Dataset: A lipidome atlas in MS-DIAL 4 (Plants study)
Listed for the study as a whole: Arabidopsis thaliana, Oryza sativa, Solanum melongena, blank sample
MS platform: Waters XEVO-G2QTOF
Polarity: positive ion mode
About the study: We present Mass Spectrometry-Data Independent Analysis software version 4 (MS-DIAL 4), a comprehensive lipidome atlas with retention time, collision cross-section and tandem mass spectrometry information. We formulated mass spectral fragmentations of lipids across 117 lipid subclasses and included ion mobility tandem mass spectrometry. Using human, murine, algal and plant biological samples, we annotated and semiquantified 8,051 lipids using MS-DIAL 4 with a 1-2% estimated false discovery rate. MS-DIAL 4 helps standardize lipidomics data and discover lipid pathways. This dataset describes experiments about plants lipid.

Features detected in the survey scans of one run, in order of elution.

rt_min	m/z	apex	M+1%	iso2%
0.04	151.093	5.3e2	-	-
0.06	199.171	4.9e2	-	-
0.08	111.090	5.0e2	-	-
0.09	113.073	3.6e2	-	-
0.09	144.982	7.0e2	-	-
0.10	228.196	3.2e2	-	-
0.10	198.005	3.2e2	-	-
0.11	279.162	2.9e2	-	-
0.12	139.047	4.1e2	-	-
0.12	151.099	2.7e2	-	-
0.12	215.024	3.4e2	-	-
0.14	199.164	4.8e2	-	-
0.14	144.980	1.1e3	-	-
0.14	146.981	3.8e2	-	-
0.16	215.020	5.1e2	-	-
0.16	187.128	3.5e2	-	-
0.16	129.064	3.4e2	-	-
0.16	190.957	8.8e2	-	-
0.16	198.004	3.1e2	-	-
0.16	183.100	3.1e2	-	-
0.17	228.198	4.0e2	-	-
0.18	234.056	3.9e2	-	-
0.18	111.092	2.9e2	-	-
0.18	139.047	3.3e2	-	-
0.19	113.071	3.6e2	-	-
0.20	188.960	1.0e3	-	-
0.20	215.024	4.3e2	-	-
0.20	139.045	3.6e2	-	-
0.21	391.282	6.2e2	-	-
0.21	146.983	3.1e2	-	-
0.22	199.168	8.2e2	-	-
0.24	300.698	3.4e2	-	-
0.24	595.166	2.4e3	-	-
0.24	170.067	2.0e3	-	-
0.24	165.052	1.6e3	-	-
0.24	251.093	1.5e3	-	-
0.24	618.127	1.2e3	-	-
0.24	498.257	9.8e2	-	-
0.24	203.109	8.8e2	-	-
0.24	139.913	5.0e2	-	-
0.24	200.059	4.8e2	-	-
0.26	134.118	1.7e3	-	-
0.26	166.087	1.6e3	-	-
0.26	151.098	1.5e3	-	-
0.26	189.098	1.2e3	-	-
0.26	116.070	1.1e3	-	-
0.26	438.241	6.9e2	-	-
0.26	205.097	6.7e2	-	-
0.26	200.069	4.1e2	-	-
0.29	195.123	2.3e3	-	-
0.29	239.130	1.1e3	-	-
0.29	117.091	8.3e2	-	-
0.29	225.111	7.1e2	-	-
0.29	611.159	6.6e2	-	-
0.29	203.062	4.4e2	-	-
0.29	219.103	4.0e2	-	-
0.29	214.095	2.7e2	-	-
0.33	677.317	2.3e3	-	-
0.33	209.154	1.8e3	-	-
0.33	336.108	1.7e3	-	-
0.33	191.144	1.5e3	-	-
0.33	573.271	1.2e3	-	-
0.33	223.133	1.1e3	-	-
0.33	183.102	9.4e2	-	-
0.33	664.292	9.2e2	-	-
0.33	649.278	8.5e2	-	-
0.33	301.118	7.7e2	-	-
0.33	203.089	6.2e2	-	-
0.33	358.114	5.9e2	-	-
0.33	167.108	5.8e2	-	-
0.33	129.104	5.1e2	-	-
0.33	123.082	4.5e2	-	-
0.33	302.126	2.9e2	-	-
0.36	241.145	9.0e2	-	-
0.36	211.134	6.0e2	-	-
0.39	244.194	6.7e2	-	-
0.39	227.168	5.2e2	-	-
0.41	130.066	2.3e3	-	-
0.41	291.193	1.1e3	-	-
0.41	237.147	5.5e2	-	-
0.41	253.181	3.4e2	-	-
0.41	182.122	3.2e2	-	-
0.42	190.959	1.2e3	-	-
0.42	391.269	3.6e2	-	-
0.43	205.144	6.5e2	-	-
0.43	391.290	5.3e2	-	-
0.43	235.169	4.4e2	-	-
0.43	221.154	3.1e2	-	-
0.45	292.154	6.7e2	-	-
0.45	263.167	3.8e2	-	-
0.46	228.196	2.4e3	-	-
0.46	170.100	1.4e3	-	-
0.46	171.137	8.6e2	-	-
0.46	238.092	6.5e2	-	-
0.46	211.171	5.4e2	-	-
0.47	191.165	1.4e3	-	-
0.47	334.179	8.1e2	-	-
0.47	215.022	4.4e2	-	-
0.47	336.180	3.1e2	-	-
0.48	149.024	2.3e3	-	-
